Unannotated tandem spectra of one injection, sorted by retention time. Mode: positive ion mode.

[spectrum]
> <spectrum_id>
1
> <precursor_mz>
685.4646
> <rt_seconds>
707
150.1252,14
158.9638,5
226.9521,7
269.2163,6
271.0774,6
311.9333,5
343.1429,4
372.2109,4
385.2346,5
445.6560,5
447.9064,5
495.2601,5
529.8291,4
598.4132,5
664.4526,10
665.4662,5
673.9211,5
683.4335,100

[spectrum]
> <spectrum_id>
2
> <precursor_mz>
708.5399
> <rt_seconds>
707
226.9513,9
371.1597,7
383.1403,12
439.2029,16
440.2083,7
495.2655,100
496.2678,31
551.3282,70
552.3314,20
569.3139,7
607.3886,16
608.3953,7
662.3115,7
663.4531,74
664.4594,30
665.4565,8
705.5120,7
706.5130,9

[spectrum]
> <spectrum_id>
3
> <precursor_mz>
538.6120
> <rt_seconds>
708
129.9866,7
221.1142,6
226.1884,6
226.9520,6
265.9671,6
282.3163,7
284.2964,17
294.9455,6
469.3365,6
472.7943,7
492.5415,10
507.2898,6
532.6776,7
534.5715,6
535.3284,8
535.4658,10
535.5790,15
536.5775,100

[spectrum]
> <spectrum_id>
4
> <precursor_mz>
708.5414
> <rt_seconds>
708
362.9304,4
383.1422,10
384.1445,4
385.1524,4
439.2037,43
440.2092,10
495.2658,100
496.2696,40
497.2715,10
551.3295,59
552.3307,17
553.3354,6
607.3918,36
608.3950,12
663.4548,78
664.4597,39
665.4577,16
705.5134,4

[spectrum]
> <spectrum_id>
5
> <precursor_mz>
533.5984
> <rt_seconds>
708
122.0964,39
164.1070,37
201.8678,37
226.9521,87
254.2860,70
282.3152,66
284.2928,70
286.3283,37
291.1979,42
313.9892,48
362.9265,64
465.2633,39
489.3124,45
531.3500,90
531.3918,100
531.4347,56
531.4730,58
531.5654,57

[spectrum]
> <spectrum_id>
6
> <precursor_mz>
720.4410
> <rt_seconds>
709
226.9530,8
247.2014,6
361.1789,8
447.9067,10
473.2356,11
486.2709,7
559.2695,69
560.2752,27
561.2766,10
587.2688,24
588.2667,18
633.3089,100
634.3060,42
635.3093,23
663.4539,13
664.4521,6
685.4390,39
718.8190,9

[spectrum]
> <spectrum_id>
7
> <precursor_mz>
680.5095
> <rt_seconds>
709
133.0860,7
383.1475,7
439.2030,27
440.2123,8
441.2023,5
495.2679,58
496.2699,23
551.3271,36
552.3298,16
553.3348,6
607.3900,13
608.4010,6
613.3324,4
663.4548,100
664.4573,53
665.4577,12
666.4726,6
678.4938,10

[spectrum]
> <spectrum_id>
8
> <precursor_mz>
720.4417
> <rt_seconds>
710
187.1248,7
226.9545,12
407.9600,8
496.2720,9
551.3391,12
559.2721,79
559.3524,17
560.2768,27
583.8840,8
587.2659,26
588.2671,10
633.3065,94
634.3098,67
635.3124,17
636.3570,10
663.4515,10
685.4390,100
718.8067,20

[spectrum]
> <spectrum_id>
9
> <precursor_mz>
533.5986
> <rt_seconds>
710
129.9984,39
149.0236,28
158.9654,45
226.9505,100
261.0697,26
282.3130,56
284.3018,31
303.1559,34
361.1974,30
362.9278,26
364.1483,26
380.3010,31
405.1272,28
453.7918,29
465.7737,27
512.4791,28
531.3381,41
531.3928,69

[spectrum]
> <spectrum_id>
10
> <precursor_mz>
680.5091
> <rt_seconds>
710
383.1407,5
439.2042,24
440.2060,11
495.2672,72
496.2685,27
497.2678,5
498.2810,3
551.3320,24
552.3301,9
607.3909,13
608.3915,5
613.3414,4
614.3463,3
663.4537,100
664.4575,41
665.4619,6
666.4583,3
677.4319,3

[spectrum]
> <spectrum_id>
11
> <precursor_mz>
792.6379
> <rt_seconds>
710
107.0775,7
121.0920,7
125.1089,14
130.1589,100
131.1620,9
136.1121,44
173.0807,8
226.9467,11
257.1329,7
361.7498,7
427.2841,7
437.2054,9
463.2913,14
487.1396,7
685.4349,7
686.4467,8
728.4692,12
789.2385,8

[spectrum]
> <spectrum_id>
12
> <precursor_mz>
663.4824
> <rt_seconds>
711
226.9500,14
327.0827,8
362.9304,9
383.1410,21
430.9111,13
439.2041,51
440.2056,22
492.4117,11
495.2680,100
496.2720,39
533.4191,14
551.3345,18
552.3295,7
561.4434,9
607.3929,74
608.3951,25
609.3923,17
661.3829,10

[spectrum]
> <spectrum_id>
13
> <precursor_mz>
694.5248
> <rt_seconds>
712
158.9643,13
226.9503,16
311.2867,13
335.2606,14
439.2065,22
495.2679,47
496.2717,29
526.2938,10
551.3275,20
552.3396,16
607.3847,53
608.3926,14
663.4550,100
664.4578,17
681.4840,11
682.4820,12
691.5234,13
692.4741,12

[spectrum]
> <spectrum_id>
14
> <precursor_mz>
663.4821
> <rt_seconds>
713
226.9508,11
307.1176,6
327.0810,7
362.9259,10
383.1413,24
384.1445,7
439.2023,58
440.2049,30
495.2651,100
496.2701,24
497.2794,6
533.4186,22
535.4230,5
551.3307,14
552.3385,7
607.3938,28
608.3912,12
661.4860,10

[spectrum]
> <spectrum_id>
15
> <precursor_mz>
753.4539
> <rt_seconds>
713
94.0633,11
96.0550,7
111.0428,7
197.9708,7
226.9509,20
250.2237,7
299.0721,7
351.2038,11
495.2644,9
633.2935,7
683.4365,13
685.4387,100
686.4426,33
686.7834,7
687.4506,21
696.3708,7
710.3781,7
750.5693,8

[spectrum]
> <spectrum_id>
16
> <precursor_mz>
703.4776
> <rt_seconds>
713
158.9654,11
226.9516,34
294.9295,6
362.9272,14
383.1405,8
430.9162,24
439.2025,30
495.2676,100
520.3758,6
551.3295,41
559.2732,29
587.2669,6
607.3911,21
619.2922,28
620.2960,13
663.4552,75
664.4579,6
701.4103,14

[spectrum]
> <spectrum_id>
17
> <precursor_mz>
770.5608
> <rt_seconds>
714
108.0811,100
109.0857,19
113.0689,10
158.9627,14
226.9500,61
227.9550,29
265.9600,10
323.1435,15
362.9236,19
430.9113,29
442.2705,10
498.9004,35
499.9059,13
566.8799,21
702.8600,14
767.4666,11
767.5338,10
770.5583,17

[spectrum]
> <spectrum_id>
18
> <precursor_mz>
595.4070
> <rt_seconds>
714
117.0950,27
226.9480,39
270.3135,34
329.1861,24
331.2039,24
362.9271,38
412.4490,26
422.3284,23
457.2949,25
465.5150,23
525.2900,100
526.2910,30
533.2681,23
539.5964,24
558.5419,41
592.1863,23
592.5071,31
593.4871,55

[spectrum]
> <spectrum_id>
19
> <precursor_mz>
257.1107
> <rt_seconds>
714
186.8822,100

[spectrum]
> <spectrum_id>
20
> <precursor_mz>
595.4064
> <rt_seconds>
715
158.9703,46
180.0790,36
226.0411,50
226.2536,36
226.9472,100
282.3087,51
357.2140,39
399.2401,39
419.1082,36
509.2534,37
525.2874,93
526.2857,53
530.3132,49
555.4451,46
559.3422,40
593.3644,50
593.4847,41
593.5229,54

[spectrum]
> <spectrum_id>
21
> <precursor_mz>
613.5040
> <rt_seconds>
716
156.1518,60
217.1104,66
287.2375,74
291.2039,55
303.2872,54
326.9948,55
346.2195,58
355.0583,58
379.9203,57
391.1736,58
407.1836,59
586.3657,58
596.5062,59
610.4558,86
610.5720,78
611.3392,89
611.4529,100
611.9252,54

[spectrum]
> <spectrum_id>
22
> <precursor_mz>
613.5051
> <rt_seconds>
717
122.0963,42
131.0915,43
225.2254,28
226.9490,58
227.2039,28
255.2335,55
262.1255,31
307.2515,29
331.1975,28
381.9834,28
389.2166,35
577.3828,33
610.3611,29
610.4595,100
610.9348,35
611.4529,32
611.6707,39
611.9316,39

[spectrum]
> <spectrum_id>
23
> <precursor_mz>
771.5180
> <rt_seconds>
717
108.0825,28
130.1544,9
158.9646,24
226.9520,100
343.1425,9
362.9227,25
373.2362,11
430.9130,34
495.5740,9
498.8992,30
519.3680,9
543.3162,9
566.8826,10
568.8812,9
573.3135,12
636.4991,16
712.9840,9
769.7554,9

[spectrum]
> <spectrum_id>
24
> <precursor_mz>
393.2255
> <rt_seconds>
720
122.1249,41
123.1476,36
166.1251,51
174.9984,40
227.0063,28
238.9289,35
239.2643,64
306.2171,50
329.2919,51
345.2491,48
390.3249,42
390.3561,100
391.2535,50
391.2842,37

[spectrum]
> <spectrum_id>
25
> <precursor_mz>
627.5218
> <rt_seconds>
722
227.0124,10
320.9952,6
349.2872,100
350.2904,13
363.0201,7
397.4823,7
521.7254,8
529.5052,7
583.6321,30
584.6266,12
618.9036,7
624.8156,14
625.5570,11
625.6190,12
625.6837,7
625.7826,9
625.8292,7
627.5275,9

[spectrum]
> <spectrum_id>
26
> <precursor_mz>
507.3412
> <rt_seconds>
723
167.0991,77
167.1660,61
211.1776,54
217.1719,62
227.0157,52
227.0937,57
228.1627,55
229.1709,59
305.0451,56
425.2971,55
437.3493,90
438.3506,72
441.4106,95
441.8779,52
442.4030,60
505.4257,96
505.4710,88
505.5558,100

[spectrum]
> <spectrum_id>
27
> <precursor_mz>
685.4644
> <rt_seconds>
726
144.9990,8
158.9661,14
226.9526,17
243.1731,10
257.0723,7
303.2287,8
304.1512,8
362.9358,7
393.3063,8
431.2671,8
494.5731,8
598.8943,10
614.3563,8
650.4160,8
673.6876,7
681.4235,7
682.3567,7
683.4324,100

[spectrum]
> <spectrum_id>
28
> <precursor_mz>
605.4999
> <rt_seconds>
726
197.9728,50
203.0796,34
215.0902,69
226.9459,54
265.9607,33
296.9957,39
320.2222,34
327.2292,34
353.2574,34
361.2919,37
401.9380,100
430.9133,33
472.9189,33
507.3025,36
576.1138,44
584.4886,37
602.4401,35
603.4918,48

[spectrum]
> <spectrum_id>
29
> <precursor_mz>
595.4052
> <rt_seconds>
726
155.0697,40
175.1015,37
217.1077,43
226.9548,68
296.3308,41
331.1620,51
362.9224,47
391.9420,36
407.2690,42
426.2851,39
430.9098,37
525.2924,100
525.3715,37
526.2928,57
558.5667,44
564.3524,40
593.4400,52
593.5175,42

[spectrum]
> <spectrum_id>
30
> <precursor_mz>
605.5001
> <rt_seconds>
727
129.9853,92
215.0895,53
226.9499,93
265.9678,66
268.9663,72
269.3001,50
279.1930,47
283.2635,100
291.3089,61
303.2592,59
337.1299,50
401.9313,53
469.9424,60
492.5735,53
548.5783,51
559.4969,49
602.4878,78
603.4728,77

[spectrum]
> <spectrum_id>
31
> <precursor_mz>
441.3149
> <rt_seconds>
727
154.0673,44
165.1633,44
184.8880,38
204.1496,37
235.0112,52
245.0556,43
249.0688,39
269.0716,44
287.1360,37
371.1582,40
397.3016,44
422.3611,56
437.2293,40
438.2326,100
438.3994,39
438.5036,39
439.2849,50
439.3332,43

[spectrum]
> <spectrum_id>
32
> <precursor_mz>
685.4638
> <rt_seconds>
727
149.0427,10
158.9668,12
177.0896,15
226.9490,14
227.0863,11
265.9664,10
283.2544,11
294.9272,18
347.2790,12
397.2342,14
434.2923,11
438.2119,11
494.5725,12
522.6064,11
619.5439,11
637.7430,11
683.4312,100
683.4976,15

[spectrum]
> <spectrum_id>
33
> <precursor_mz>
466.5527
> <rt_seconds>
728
109.1207,46
115.0964,54
179.0610,41
197.1113,56
226.9949,56
231.2301,82
249.0894,40
266.0119,81
294.9984,41
329.2285,47
392.3244,45
425.3725,45
449.5384,42
463.3896,100
463.8586,49
464.3501,41
464.3823,41
464.8663,69

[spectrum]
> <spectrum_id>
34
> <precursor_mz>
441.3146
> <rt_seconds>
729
199.1376,42
207.1412,40
237.1369,52
259.1237,36
275.1635,44
299.2283,46
303.9495,54
305.0365,40
305.2173,50
307.9458,39
336.3262,39
372.2432,52
374.2965,45
395.2825,41
409.8249,43
422.3486,41
438.3134,100
439.3142,41

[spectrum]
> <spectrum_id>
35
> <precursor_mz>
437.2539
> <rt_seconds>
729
127.0564,33
171.0955,47
187.1043,30
204.1103,40
253.1579,41
282.1452,41
315.1577,28
363.2743,37
370.2147,28
371.2408,30
372.2393,28
375.3561,28
390.3716,34
434.2932,28
434.3635,100
435.2768,48
435.3672,60
435.4595,32

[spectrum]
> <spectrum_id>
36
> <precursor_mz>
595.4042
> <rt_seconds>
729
100.9771,38
189.1954,39
194.1578,37
226.9980,43
242.9647,43
285.3569,42
363.0012,43
375.2729,55
430.9981,42
461.0124,39
493.3401,47
525.3859,100
525.4553,44
526.3859,93
530.4146,39
535.6528,50
555.5526,55
592.6812,39

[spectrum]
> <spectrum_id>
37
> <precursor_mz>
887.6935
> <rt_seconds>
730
195.0686,30
226.9908,100
291.2462,44
349.3042,36
377.3338,46
409.4062,38
449.3740,33
494.4136,31
494.6631,34
643.5403,34
645.5439,54
673.5889,45
683.5782,30
684.5687,30
685.6404,30
785.6904,52
885.7992,91
885.9382,30

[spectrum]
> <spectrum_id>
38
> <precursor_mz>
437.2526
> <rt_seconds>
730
147.1495,25
149.0556,31
155.9890,23
172.1463,26
184.9289,39
233.0220,30
247.0958,22
283.2128,29
295.2003,26
311.0692,26
371.2276,24
375.3331,34
379.8968,23
419.3440,23
434.2894,23
434.3629,100
435.3020,36
435.3659,76

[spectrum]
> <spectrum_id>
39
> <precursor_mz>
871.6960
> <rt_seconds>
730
226.9931,51
291.2400,23
333.2238,20
405.3251,19
430.9943,61
435.3625,18
500.4361,20
583.5406,19
593.3680,20
655.5659,19
766.6710,19
767.6776,19
769.6912,40
770.7048,34
854.8234,19
868.7866,34
869.8041,100
869.8898,22

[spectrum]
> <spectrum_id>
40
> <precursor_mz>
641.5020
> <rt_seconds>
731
131.1061,8
137.1237,7
158.9994,8
228.9885,8
232.1375,8
233.0268,8
235.1369,7
283.3111,9
302.2761,7
322.3103,8
333.2675,9
367.1463,8
571.4105,14
597.6088,9
598.5862,9
639.5222,100
639.6075,40
639.8117,10

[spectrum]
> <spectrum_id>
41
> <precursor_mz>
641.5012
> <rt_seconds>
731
123.0944,6
169.1077,7
171.0776,7
199.0867,6
255.2410,8
263.2448,7
291.2486,6
295.2118,7
311.2971,6
341.1989,6
439.1461,9
498.9066,8
555.4396,10
597.4807,15
598.4946,8
608.4976,7
639.4062,100
639.4957,28

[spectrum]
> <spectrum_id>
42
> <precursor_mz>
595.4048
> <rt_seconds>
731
145.0518,39
225.1087,47
226.9506,75
248.1345,42
254.2881,44
256.9746,54
274.9109,43
282.3152,69
362.9331,81
425.1397,49
465.5323,41
507.4058,40
525.2912,100
540.4303,48
550.5906,61
562.3594,69
575.5631,45
593.4493,44

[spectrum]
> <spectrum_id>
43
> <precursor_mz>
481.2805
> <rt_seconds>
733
129.9865,44
189.0573,25
199.0923,27
217.1049,26
254.2881,23
258.2639,27
277.1162,26
298.3074,25
414.2021,23
436.4445,31
441.2925,100
442.2975,63
478.2253,26
478.2775,35
478.4254,27
478.7825,24
479.2751,27
479.3590,44

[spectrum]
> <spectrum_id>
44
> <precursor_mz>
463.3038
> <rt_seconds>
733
147.1155,47
158.9606,75
188.0489,53
188.0981,50
190.0848,48
226.9466,62
254.0755,51
256.9615,58
258.0817,64
294.9349,78
380.1460,47
393.2086,100
397.1287,55
420.2302,57
422.1947,48
427.2967,48
447.4049,51
461.2567,81

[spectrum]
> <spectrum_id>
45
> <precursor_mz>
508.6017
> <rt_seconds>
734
161.0415,37
184.8967,37
195.0610,40
251.1593,44
257.7844,32
395.2309,35
435.2189,32
437.2354,45
440.1316,31
441.2905,100
469.3871,34
505.2362,33
505.3235,43
505.3593,44
505.5368,48
506.2858,33
506.5513,42
506.8994,32

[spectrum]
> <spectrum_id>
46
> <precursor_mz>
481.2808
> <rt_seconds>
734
141.1622,26
158.9633,51
226.9491,42
231.0934,33
254.2833,42
311.2135,28
339.1112,28
339.2211,26
362.9194,30
407.3423,26
441.2992,100
442.3093,49
446.2669,25
478.4097,28
478.5341,36
479.3338,27
479.5521,27
479.7767,26

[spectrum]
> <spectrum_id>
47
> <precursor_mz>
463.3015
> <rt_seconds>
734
120.9973,13
127.1423,13
149.0216,13
214.2500,17
226.9516,20
228.9625,13
242.2788,16
243.9417,13
282.3322,15
293.1746,13
393.2109,19
393.3082,13
415.1836,17
418.9713,14
421.1616,14
461.1266,14
461.3253,19
463.3011,100

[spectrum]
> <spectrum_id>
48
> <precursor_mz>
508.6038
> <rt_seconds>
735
133.0818,52
261.1282,49
270.3213,52
284.3387,65
302.9766,49
332.8155,48
336.1712,62
372.1844,61
437.2440,61
439.1685,56
439.2478,65
441.2938,100
454.4757,49
471.1032,48
478.9184,59
489.2514,51
506.3136,51
506.5958,56

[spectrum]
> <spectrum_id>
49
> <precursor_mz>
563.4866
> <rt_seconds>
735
107.0905,10
158.9634,47
226.9534,100
227.9581,15
268.2944,14
282.3136,18
294.9443,14
362.9270,86
424.2483,11
430.9141,39
449.1877,10
498.9142,19
529.8181,12
535.3081,14
561.3276,22
561.4018,55
561.4780,16
561.6096,22

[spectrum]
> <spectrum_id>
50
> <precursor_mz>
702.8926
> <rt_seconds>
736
133.0867,10
158.9667,67
214.1402,11
226.9525,79
294.9407,20
309.2099,11
338.1787,11
362.9286,37
430.9130,100
498.9058,24
559.2855,9
563.4715,16
566.9007,21
567.9010,14
570.4047,9
593.1508,10
698.9865,11
699.5198,15

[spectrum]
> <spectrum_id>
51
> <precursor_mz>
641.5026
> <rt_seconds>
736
129.9873,11
201.1684,5
204.0918,6
221.1449,7
226.9513,9
233.1196,5
253.9756,6
282.3157,6
304.9902,6
311.2921,11
331.1055,6
339.3142,6
369.0965,7
586.5776,6
639.2975,6
639.4095,100
639.4916,21
641.5118,11

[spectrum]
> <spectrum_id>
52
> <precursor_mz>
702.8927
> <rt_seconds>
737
122.0924,11
158.9635,25
221.1212,10
226.9537,100
294.9391,17
295.1614,10
362.9259,20
401.9335,10
430.9129,76
431.9207,13
432.9205,10
449.2988,13
498.9031,13
563.4672,19
564.4734,30
566.8908,39
699.5230,18
700.5278,12

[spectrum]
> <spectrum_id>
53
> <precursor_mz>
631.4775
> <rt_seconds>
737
158.9640,26
173.0963,8
226.9524,36
291.2295,7
362.9285,35
430.9105,23
461.0549,8
498.9050,8
562.4138,9
563.4658,100
564.4692,55
565.4692,11
595.3860,8
628.6318,8
629.4352,11
629.4800,11
629.5778,8
631.4843,21

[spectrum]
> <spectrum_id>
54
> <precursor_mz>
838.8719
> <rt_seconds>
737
158.9611,13
226.9521,100
282.0520,11
293.2127,11
294.9441,47
357.2199,11
362.9299,61
371.0986,14
430.9111,39
433.3270,14
446.1228,15
498.8987,16
557.4152,11
634.8742,11
702.8706,45
770.8510,28
771.4851,13
837.2056,11

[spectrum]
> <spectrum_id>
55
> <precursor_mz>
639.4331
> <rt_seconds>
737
154.0906,69
160.9613,67
173.0753,67
189.1292,70
275.1662,70
283.2598,99
285.0679,76
311.2894,100
356.3516,71
361.2389,69
521.6006,80
565.3389,89
569.3182,91
570.3170,94
600.0958,74
618.4221,74
636.5469,67
637.5164,90

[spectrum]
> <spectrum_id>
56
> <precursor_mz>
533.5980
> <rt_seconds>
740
122.1025,20
129.9929,19
189.0895,19
226.9523,100
254.2858,40
282.3142,24
283.3448,17
294.9432,27
303.2288,24
362.9194,27
397.8095,18
430.9109,26
492.5471,17
498.3009,19
531.3158,23
531.3471,32
531.3909,65
531.4321,58

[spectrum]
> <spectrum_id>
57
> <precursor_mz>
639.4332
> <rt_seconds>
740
122.0959,68
155.0668,49
158.9794,52
167.0304,54
228.0620,52
259.1114,48
265.9664,42
285.2709,47
297.9939,44
299.1906,42
311.3007,61
336.9216,47
401.9413,49
542.2531,44
569.3170,87
570.3124,100
606.2546,59
637.4138,64

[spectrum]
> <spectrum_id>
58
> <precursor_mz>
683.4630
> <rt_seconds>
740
120.9836,42
122.0981,39
180.1322,45
217.1043,43
311.2857,46
312.2872,43
333.1625,46
360.2331,44
361.2381,46
383.1306,39
392.9385,41
419.3319,44
434.2882,45
481.0087,39
509.3337,42
613.3365,100
649.3846,44
681.6656,53

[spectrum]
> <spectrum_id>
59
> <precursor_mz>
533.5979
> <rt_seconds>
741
123.0413,18
158.9669,19
226.9493,100
254.2827,62
265.9623,38
282.3154,45
284.2907,24
303.2331,56
309.3321,26
428.3210,18
432.4578,19
478.5336,17
496.8545,17
530.3067,30
530.5060,26
531.3474,64
531.4376,40
531.5575,25

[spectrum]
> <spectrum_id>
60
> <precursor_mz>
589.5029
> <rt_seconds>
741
140.9609,47
158.9645,35
173.0822,40
228.0323,34
253.8751,34
309.1201,34
418.2615,34
419.1618,35
427.2344,43
455.3231,34
462.6605,35
469.9357,44
507.2975,38
525.2872,100
534.5933,34
586.5174,42
587.4921,71
587.5405,48

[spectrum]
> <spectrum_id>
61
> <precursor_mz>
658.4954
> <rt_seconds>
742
122.0961,9
181.9479,10
232.9781,10
252.8807,10
257.1008,9
306.9756,9
361.2374,11
373.2281,9
421.3236,11
430.9527,9
467.8344,11
525.2750,10
589.4822,100
590.4832,35
593.4905,8
596.4321,9
656.5296,10
656.5710,9

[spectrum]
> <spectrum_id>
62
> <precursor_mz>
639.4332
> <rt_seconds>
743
160.9706,56
226.9488,72
283.2640,93
322.2871,66
338.2787,65
359.6934,53
360.2427,57
362.9228,50
371.1703,48
430.9155,61
569.3068,100
573.3653,54
573.4177,52
590.4595,53
606.3829,55
635.4143,71
637.3932,65
637.4621,76

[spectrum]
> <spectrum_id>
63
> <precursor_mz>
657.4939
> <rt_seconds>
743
122.0961,10
226.9502,8
241.1867,6
360.2342,7
373.1282,6
437.2300,6
491.2635,6
586.4335,7
589.3527,7
589.4777,100
589.5588,7
590.4828,37
591.4832,22
592.5068,7
655.3592,10
655.5082,9
655.5564,6
657.4967,9

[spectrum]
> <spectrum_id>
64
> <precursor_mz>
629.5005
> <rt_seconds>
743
122.0983,30
137.0520,30
184.8842,27
226.9464,47
247.1320,27
313.2907,29
321.2484,25
362.9142,28
379.0870,27
505.3720,26
511.4206,29
563.4708,34
564.4709,48
567.3580,28
595.3488,29
595.8539,31
627.3270,31
627.4852,100

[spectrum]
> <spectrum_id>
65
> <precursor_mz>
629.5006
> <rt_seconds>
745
149.1282,34
209.1565,33
226.9445,53
283.2653,30
287.9738,34
321.2596,42
349.3339,30
362.9279,32
377.2532,34
493.6666,34
503.3482,89
562.3312,35
564.3102,32
603.9165,31
626.3792,33
626.6520,31
627.3871,64
627.4958,100

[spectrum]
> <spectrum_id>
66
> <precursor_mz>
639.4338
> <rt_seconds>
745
226.9494,43
232.9835,30
265.9626,25
271.0903,23
284.2811,24
345.1694,29
360.2451,23
366.3672,24
422.9433,24
432.9344,28
501.4614,27
503.2500,24
538.6277,26
569.3122,100
570.3585,46
606.4034,25
636.4305,28
637.4651,47

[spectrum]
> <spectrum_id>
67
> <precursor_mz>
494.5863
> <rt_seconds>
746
158.9672,78
182.9000,61
226.9507,78
242.2829,60
263.1646,62
268.2965,78
319.7922,62
360.2533,66
362.9363,91
376.0952,61
410.1908,61
448.7833,62
455.3128,87
455.3670,66
456.3151,84
491.3047,65
492.3008,100
492.5562,86

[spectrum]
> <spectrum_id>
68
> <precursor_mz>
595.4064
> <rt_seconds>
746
158.0656,38
169.1313,46
173.0775,41
184.8835,38
226.9534,65
240.2704,47
259.2888,46
325.2208,44
362.9273,58
457.3779,47
464.2556,39
493.5613,48
525.2885,100
526.2896,46
535.4788,38
550.4330,39
592.3004,49
592.4713,43

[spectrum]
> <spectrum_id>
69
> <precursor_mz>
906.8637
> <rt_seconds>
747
158.9629,13
226.9507,100
294.9359,13
362.9265,12
430.9110,22
466.5415,11
494.5667,13
498.8972,12
566.8916,19
702.8585,14
719.6851,13
770.8575,21
903.1481,12
903.5707,25
903.7148,13
904.5655,19
904.6321,14
904.6708,18

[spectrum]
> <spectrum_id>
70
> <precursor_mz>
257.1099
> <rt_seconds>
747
190.9061,46
213.1471,44
239.1486,27
247.0855,41
255.1521,100

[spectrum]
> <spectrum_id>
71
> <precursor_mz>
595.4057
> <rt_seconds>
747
158.9641,50
181.1197,40
217.0962,45
218.9209,40
226.9539,93
232.0954,44
273.1519,47
294.9432,43
310.3395,39
321.2346,39
362.9254,97
375.9479,43
456.3095,52
525.2842,100
526.2959,70
547.2665,50
592.4825,72
593.4827,42

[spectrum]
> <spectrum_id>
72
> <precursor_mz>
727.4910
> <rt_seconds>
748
211.0575,29
226.9496,35
252.8768,27
349.1814,31
355.2204,27
453.8770,33
461.2711,29
473.2814,29
487.5003,28
515.2468,34
516.2497,30
589.4756,93
590.4854,95
657.3657,34
685.4351,100
686.4318,63
711.4389,32
725.5403,30

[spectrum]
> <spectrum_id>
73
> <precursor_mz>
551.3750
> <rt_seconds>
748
130.1658,27
136.1080,26
202.0742,23
254.2804,60
265.9656,22
309.1347,23
312.3234,29
333.2762,28
404.3669,27
413.8863,25
431.2261,26
481.2610,100
483.2781,23
503.2345,43
507.3746,30
518.1716,23
518.3347,25
548.8271,27

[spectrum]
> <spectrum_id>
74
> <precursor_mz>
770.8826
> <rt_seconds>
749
158.9633,29
195.1049,9
226.9507,100
289.1053,8
353.3090,8
362.9223,22
371.1658,8
377.1670,8
430.9105,38
498.8960,60
499.9027,13
566.8880,31
634.8760,15
637.0898,8
702.8733,23
740.7944,9
768.5801,15
768.7173,16

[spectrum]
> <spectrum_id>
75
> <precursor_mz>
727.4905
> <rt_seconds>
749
90.9575,38
122.0959,36
242.9232,36
251.0545,34
263.1342,34
327.9236,37
336.9216,34
362.9724,34
421.3433,33
421.8827,37
453.8712,34
454.9827,35
577.7667,39
589.4813,88
590.4793,68
591.6003,33
592.9273,36
685.4297,100

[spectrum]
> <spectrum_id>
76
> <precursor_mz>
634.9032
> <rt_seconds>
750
115.1053,7
151.9677,9
158.9641,40
226.9510,100
227.1196,7
282.3177,7
314.3341,7
362.9265,55
375.2993,8
430.9139,44
431.9106,7
498.8990,13
569.3135,12
571.0469,8
600.9213,9
603.3385,8
631.4964,10
632.4830,11

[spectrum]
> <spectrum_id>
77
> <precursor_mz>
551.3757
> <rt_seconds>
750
123.0986,41
131.1665,43
165.1021,38
184.1449,33
186.0998,40
195.1246,34
254.2799,43
257.2698,35
276.1525,35
282.3127,41
303.2665,50
464.5516,43
465.2622,44
481.2598,100
484.2095,40
494.5681,34
549.4443,35
549.4805,33

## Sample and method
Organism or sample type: Cyanobacteria
Instrument: maXis
Preparation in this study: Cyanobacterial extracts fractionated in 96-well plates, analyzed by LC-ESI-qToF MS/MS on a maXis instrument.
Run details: method: LC-ESI-qToF MS/MS, maXis
Dataset: Cyanobacteria
